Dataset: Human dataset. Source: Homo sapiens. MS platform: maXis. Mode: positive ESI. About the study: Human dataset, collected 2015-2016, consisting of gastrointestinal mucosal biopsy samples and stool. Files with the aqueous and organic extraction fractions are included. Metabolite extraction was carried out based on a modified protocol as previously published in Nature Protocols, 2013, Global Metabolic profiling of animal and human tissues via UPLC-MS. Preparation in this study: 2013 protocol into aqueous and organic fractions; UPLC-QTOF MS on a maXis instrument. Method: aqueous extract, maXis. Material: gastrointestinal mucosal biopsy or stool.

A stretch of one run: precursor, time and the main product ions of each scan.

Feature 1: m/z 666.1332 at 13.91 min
467.3088 ... 9999 | 663.4352 ... 8656 | 664.4472 ... 7870 |
447.2946 ... 7538 | 563.3725 ... 6825 | 662.7935 ... 5449 |
438.2813 ... 5073 | 438.7924 ... 5000 | 108.0851 ... 4887 |
233.1803 ... 4887 | 409.7739 ... 4738 | 622.0226 ... 4738 |
612.4227 ... 4440 | 663.1033 ... 4292 | 389.2509 ... 4216 |
117.0908 ... 3842 | 409.2637 ... 3657 | 603.4067 ... 3657

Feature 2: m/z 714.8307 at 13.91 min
711.4801 ... 9999 | 621.4171 ... 8131 | 712.1490 ... 7695 |
679.4894 ... 7480 | 284.8248 ... 6833 | 712.4600 ... 6761 |
505.3119 ... 6546 | 598.3959 ... 6401 | 220.1604 ... 6259 |
711.5366 ... 6259 | 656.4315 ... 6114 | 476.3240 ... 6044 |
591.3626 ... 5826 | 707.0089 ... 5754 | 175.1342 ... 5467 |
447.2828 ... 5467 | 560.3652 ... 5467 | 667.4307 ... 5394

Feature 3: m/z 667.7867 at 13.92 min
667.7867 ... 9999 | 447.2875 ... 403 | 621.4146 ... 359 |
505.3351 ... 337 | 331.2086 ... 314 | 175.1328 ... 302 |
467.3061 ... 289 | 284.8072 ... 270 | 186.1206 ... 261 |
563.3787 ... 255 | 496.8181 ... 234 | 438.7822 ... 232 |
215.1398 ... 228 | 503.3129 ... 228 | 342.2150 ... 226 |
561.3646 ... 226 | 176.1385 ... 217 | 371.2437 ... 205

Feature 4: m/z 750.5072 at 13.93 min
750.5058 ... 9999 | 747.9852 ... 1847 | 503.3110 ... 1281 |
117.0849 ... 1256 | 333.2181 ... 1232 | 547.3494 ... 1047 |
651.0933 ... 1022 | 185.1210 ... 1010 | 302.7210 ... 985 |
557.8664 ... 960 | 685.1976 ... 948 | 99.0808 ... 936 |
550.4361 ... 899 | 417.7806 ... 887 | 731.1779 ... 875 |
731.5070 ... 875 | 498.8092 ... 862 | 563.3721 ... 850

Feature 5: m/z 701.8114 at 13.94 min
701.8090 ... 9999 | 563.3723 ... 1080 | 380.2523 ... 929 |
175.1320 ... 912 | 648.0919 ... 870 | 447.2913 ... 853 |
389.2532 ... 795 | 677.4521 ... 795 | 115.0743 ... 770 |
699.4819 ... 728 | 518.8580 ... 720 | 699.5619 ... 678 |
614.3871 ... 661 | 682.5849 ... 661 | 284.8142 ... 652 |
137.1063 ... 636 | 342.2169 ... 611 | 164.9715 ... 594

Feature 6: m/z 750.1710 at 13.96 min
750.1716 ... 9999 | 359.2166 ... 1361 | 518.3270 ... 1111 |
117.0904 ... 991 | 409.2648 ... 964 | 711.9704 ... 956 |
175.1312 ... 922 | 417.2802 ... 913 | 635.4105 ... 887 |
389.2422 ... 844 | 665.4402 ... 827 | 745.0797 ... 809 |
697.1283 ... 741 | 411.2689 ... 706 | 497.3210 ... 680 |
402.2477 ... 663 | 511.8409 ... 663 | 206.1455 ... 654

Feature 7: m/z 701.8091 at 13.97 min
701.8075 ... 9999 | 648.4225 ... 1142 | 677.4363 ... 1055 |
438.7903 ... 994 | 108.0864 ... 976 | 700.2180 ... 846 |
699.6142 ... 802 | 666.4407 ... 749 | 682.9382 ... 741 |
563.0158 ... 732 | 271.1939 ... 715 | 380.2389 ... 706 |
447.2788 ... 706 | 264.2644 ... 688 | 262.1882 ... 654 |
692.5153 ... 654 | 380.7707 ... 645 | 433.2825 ... 645

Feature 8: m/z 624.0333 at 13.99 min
622.0277 ... 9999 | 540.0059 ... 1269 | 558.0122 ... 503 |
477.9892 ... 429

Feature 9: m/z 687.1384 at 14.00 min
687.1326 ... 9999 | 117.0914 ... 1597 | 667.7969 ... 1584 |
190.9001 ... 1380 | 409.2610 ... 1272 | 667.4578 ... 1248 |
621.4262 ... 1093 | 487.3175 ... 1080 | 679.4671 ... 996 |
622.4246 ... 972 | 667.7637 ... 972 | 299.7298 ... 912 |
604.3896 ... 912 | 554.8777 ... 888 | 590.3806 ... 888 |
583.3984 ... 876 | 108.0823 ... 840 | 215.1485 ... 840

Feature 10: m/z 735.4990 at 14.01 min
735.4949 ... 9999 | 117.0903 ... 1919 | 175.1299 ... 1686 |
593.3923 ... 1652 | 721.7273 ... 1553 | 540.8688 ... 1268 |
605.4198 ... 1268 | 525.3439 ... 1252 | 682.7855 ... 1235 |
597.1797 ... 1218 | 380.2313 ... 1201 | 711.8192 ... 1201 |
217.1763 ... 1185 | 320.8808 ... 1185 | 733.8322 ... 1185 |
358.0259 ... 1168 | 400.2688 ... 1168 | 653.5053 ... 1168

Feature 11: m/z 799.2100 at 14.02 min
799.2023 ... 9999 | 157.1218 ... 927 | 409.2662 ... 818 |
795.8067 ... 807 | 744.8629 ... 796 | 438.7885 ... 785 |
445.2951 ... 785 | 667.4557 ... 785 | 711.5195 ... 752 |
750.5497 ... 752 | 746.1830 ... 742 | 758.5093 ... 731 |
151.0894 ... 698 | 713.0068 ... 698 | 779.7974 ... 698 |
231.1647 ... 687 | 363.2113 ... 687 | 490.9823 ... 687

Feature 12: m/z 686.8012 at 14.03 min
686.7990 ... 9999 | 667.7831 ... 1197 | 108.0867 ... 1111 |
680.4729 ... 933 | 563.3735 ... 911 | 505.3246 ... 883 |
679.4541 ... 855 | 525.8461 ... 812 | 467.8126 ... 805 |
157.1225 ... 748 | 621.4123 ... 733 | 487.8208 ... 726 |
447.2955 ... 712 | 233.1719 ... 677 | 331.1956 ... 598 |
554.3540 ... 591 | 612.8988 ... 591 | 622.4232 ... 584

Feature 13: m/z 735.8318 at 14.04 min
735.8325 ... 9999 | 186.1220 ... 1146 | 175.1319 ... 841 |
380.2471 ... 782 | 687.1134 ... 752 | 215.1516 ... 746 |
677.4455 ... 710 | 733.5068 ... 680 | 447.2901 ... 597 |
561.3790 ... 591 | 724.4732 ... 573 | 687.4870 ... 555 |
716.4822 ... 513 | 313.2055 ... 465 | 728.7220 ... 442 |
244.1634 ... 430 | 676.7432 ... 424 | 648.4104 ... 418

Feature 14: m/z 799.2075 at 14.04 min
799.2080 ... 9999 | 745.5093 ... 1601 | 750.4793 ... 1538 |
563.3738 ... 1522 | 780.2537 ... 1366 | 667.4099 ... 1240 |
735.8255 ... 1177 | 380.2432 ... 1114 | 391.2265 ... 1114 |
424.2739 ... 1114 | 386.7401 ... 1083 | 421.7524 ... 1083 |
252.1578 ... 1067 | 551.0016 ... 1067 | 634.8898 ... 1051 |
374.2286 ... 1036 | 462.2654 ... 1020 | 756.1328 ... 1020

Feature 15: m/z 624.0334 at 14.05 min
622.0293 ... 9999 | 540.0041 ... 1211 | 558.0181 ... 585 |
477.9873 ... 524 | 393.9729 ... 474

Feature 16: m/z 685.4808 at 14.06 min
682.4703 ... 9999 | 438.2826 ... 7865 | 682.8025 ... 7460 |
682.1278 ... 6689 | 447.2930 ... 6288 | 683.1344 ... 6103 |
525.3466 ... 5771 | 621.4064 ... 5771 | 342.2117 ... 4521 |
380.7546 ... 4448 | 99.0849 ... 4411 | 157.1232 ... 4265 |
683.4722 ... 4155 | 409.2666 ... 4118 | 525.8384 ... 4118 |
563.3681 ... 3969 | 496.3298 ... 3896 | 313.1942 ... 3713

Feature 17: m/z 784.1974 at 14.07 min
784.1940 ... 9999 | 264.2699 ... 1782 | 525.8629 ... 1027 |
767.7078 ... 1014 | 439.2801 ... 1001 | 782.2177 ... 988 |
467.8192 ... 975 | 728.1583 ... 975 | 131.0886 ... 949 |
765.2228 ... 923 | 731.1489 ... 910 | 722.4714 ... 897 |
429.2900 ... 884 | 187.1265 ... 858 | 175.1313 ... 832 |
439.7769 ... 832 | 158.1145 ... 819 | 331.1907 ... 819

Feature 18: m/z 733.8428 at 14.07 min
482.3128 ... 9999 | 730.8517 ... 9389 | 215.1386 ... 8930 |
175.1371 ... 8549 | 366.2331 ... 8549 | 389.2499 ... 8017 |
424.7733 ... 7558 | 731.8237 ... 7558 | 731.1528 ... 7099 |
361.2078 ... 6948 | 186.1249 ... 6489 | 108.0805 ... 6337 |
441.2646 ... 6259 | 498.2632 ... 6030 | 351.7278 ... 5800 |
722.7870 ... 5800 | 157.1048 ... 5727 | 687.4822 ... 5727

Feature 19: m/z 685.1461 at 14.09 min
467.3086 ... 9999 | 682.4553 ... 8339 | 447.2875 ... 6938 |
389.2473 ... 6347 | 682.7904 ... 6308 | 410.2685 ... 5869 |
683.1374 ... 5385 | 409.2631 ... 5278 | 186.1216 ... 4943 |
525.8455 ... 4870 | 380.2505 ... 4428 | 506.3323 ... 4353 |
176.1353 ... 4206 | 682.1248 ... 3984 | 175.1292 ... 3947 |
117.0920 ... 3911 | 505.3427 ... 3911 | 445.2954 ... 3838

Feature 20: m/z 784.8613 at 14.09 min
784.8640 ... 9999 | 175.1338 ... 1759 | 265.2881 ... 1759 |
264.2656 ... 1333 | 730.8619 ... 1163 | 668.4592 ... 1092 |
284.8126 ... 1063 | 740.5406 ... 1049 | 576.8901 ... 1035 |
764.8318 ... 1035 | 667.4254 ... 1007 | 740.2158 ... 1007 |
735.8455 ... 992 | 271.7156 ... 978 | 471.3382 ... 964 |
157.1039 ... 950 | 759.8369 ... 950 | 631.4195 ... 936

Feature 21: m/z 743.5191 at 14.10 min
687.1285 ... 9999 | 686.7927 ... 7641 | 687.4704 ... 4682 |
741.1701 ... 3520 | 417.2686 ... 2311 | 740.5002 ... 1919 |
688.1440 ... 1692 | 529.3279 ... 1284 | 700.4768 ... 1208 |
542.7408 ... 1117 | 641.9198 ... 1117 | 172.0997 ... 1103 |
741.4871 ... 1103 | 370.9786 ... 1088 | 470.9709 ... 1088 |
416.0986 ... 1072 | 511.8191 ... 1072 | 688.4744 ... 1057

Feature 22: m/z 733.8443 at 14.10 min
731.1655 ... 9999 | 545.3775 ... 6259 | 730.8397 ... 4719 |
680.4664 ... 4533 | 687.1298 ... 4253 | 361.2199 ... 4157 |
731.4758 ... 3879 | 419.2638 ... 3830 | 569.3622 ... 3830 |
686.7776 ... 3830 | 339.2470 ... 3691 | 438.2902 ... 3598 |
371.2491 ... 3552 | 175.1333 ... 3506 | 627.4401 ... 3457 |
520.6638 ... 3410 | 716.4817 ... 3410 | 223.8078 ... 3364

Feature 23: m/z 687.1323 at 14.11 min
687.1332 ... 9999 | 447.2923 ... 367 | 505.3318 ... 349 |
313.1986 ... 306 | 467.3099 ... 302 | 389.2470 ... 294 |
563.3748 ... 287 | 215.1418 ... 270 | 564.3819 ... 264 |
175.1329 ... 261 | 331.2105 ... 255 | 467.8055 ... 247 |
273.1820 ... 246 | 409.2563 ... 236 | 583.3827 ... 223 |
496.3271 ... 219 | 621.4140 ... 216 | 118.0928 ... 214

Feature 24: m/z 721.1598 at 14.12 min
721.1535 ... 9999 | 719.5041 ... 1531 | 117.0899 ... 909 |
667.4379 ... 909 | 371.2469 ... 900 | 313.2034 ... 872 |
325.2271 ... 696 | 702.4622 ... 696 | 563.3788 ... 668 |
380.2276 ... 659 | 563.3470 ... 659 | 574.3878 ... 659 |
718.2245 ... 659 | 662.9646 ... 640 | 718.8486 ... 640 |
215.1387 ... 630 | 277.7422 ... 630 | 677.9606 ... 630

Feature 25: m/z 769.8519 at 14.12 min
769.8568 ... 9999 | 726.2311 ... 1404 | 405.2456 ... 1193 |
233.1791 ... 1094 | 347.1996 ... 1028 | 497.8276 ... 961 |
503.4071 ... 961 | 417.7768 ... 906 | 716.1541 ... 895 |
224.1741 ... 884 | 353.3605 ... 829 | 487.1528 ... 807 |
235.1549 ... 795 | 445.7784 ... 795 | 687.1292 ... 795 |
766.0759 ... 795 | 471.2429 ... 784 | 686.4488 ... 784

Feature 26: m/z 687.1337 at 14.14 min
687.1324 ... 9999 | 467.3066 ... 470 | 438.2880 ... 432 |
679.4510 ... 395 | 505.3280 ... 385 | 467.8133 ... 297 |
603.4097 ... 277 | 389.2517 ... 275 | 438.7955 ... 272 |
380.2433 ... 270 | 563.3822 ... 270 | 313.1986 ... 257 |
496.3277 ... 253 | 371.2572 ... 235 | 554.3690 ... 225 |
621.4230 ... 225 | 525.3420 ... 216 | 157.1012 ... 201

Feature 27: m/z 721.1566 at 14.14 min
721.1581 ... 9999 | 389.2561 ... 792 | 215.1483 ... 714 |
409.7720 ... 694 | 667.7830 ... 681 | 436.0207 ... 675 |
667.4630 ... 649 | 117.0917 ... 642 | 492.3214 ... 597 |
719.5570 ... 590 | 719.4993 ... 584 | 233.1752 ... 565 |
431.2712 ... 565 | 197.1157 ... 545 | 380.2438 ... 545 |
447.2836 ... 539 | 331.2036 ... 513 | 668.1201 ... 513

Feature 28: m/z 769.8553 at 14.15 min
769.8559 ... 9999 | 737.5138 ... 920 | 175.1324 ... 912 |
739.4899 ... 897 | 591.3932 ... 873 | 555.3593 ... 817 |
709.4667 ... 722 | 254.1843 ... 698 | 583.8898 ... 698 |
766.7479 ... 666 | 620.3956 ... 643 | 712.7996 ... 627 |
253.1573 ... 619 | 504.3468 ... 603 | 449.2685 ... 595 |
380.7373 ... 587 | 151.1017 ... 579 | 546.3490 ... 571

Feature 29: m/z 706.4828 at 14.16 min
706.4757 ... 9999 | 686.7993 ... 3540 | 687.1326 ... 2705 |
687.4769 ... 2510 | 351.2274 ... 2335 | 702.7939 ... 2004 |
175.1276 ... 1965 | 525.3519 ... 1828 | 682.1297 ... 1654 |
402.2580 ... 1615 | 704.2101 ... 1517 | 447.3596 ... 1459 |
506.8063 ... 1459 | 703.4689 ... 1439 | 366.2366 ... 1401 |
475.3083 ... 1401 | 686.6102 ... 1401 | 554.8762 ... 1382

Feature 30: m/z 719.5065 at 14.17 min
716.4791 ... 9999 | 431.2756 ... 9569 | 716.6584 ... 9350 |
431.7809 ... 8993 | 433.2848 ... 8202 | 389.2567 ... 7411 |
717.1666 ... 7265 | 716.1539 ... 7192 | 438.2823 ... 6835 |
402.2685 ... 6401 | 491.3287 ... 6401 | 157.1162 ... 6044 |
351.2200 ... 6044 | 117.0923 ... 5971 | 526.3583 ... 5971 |
707.6602 ... 5468 | 518.3427 ... 5322 | 572.7861 ... 5322
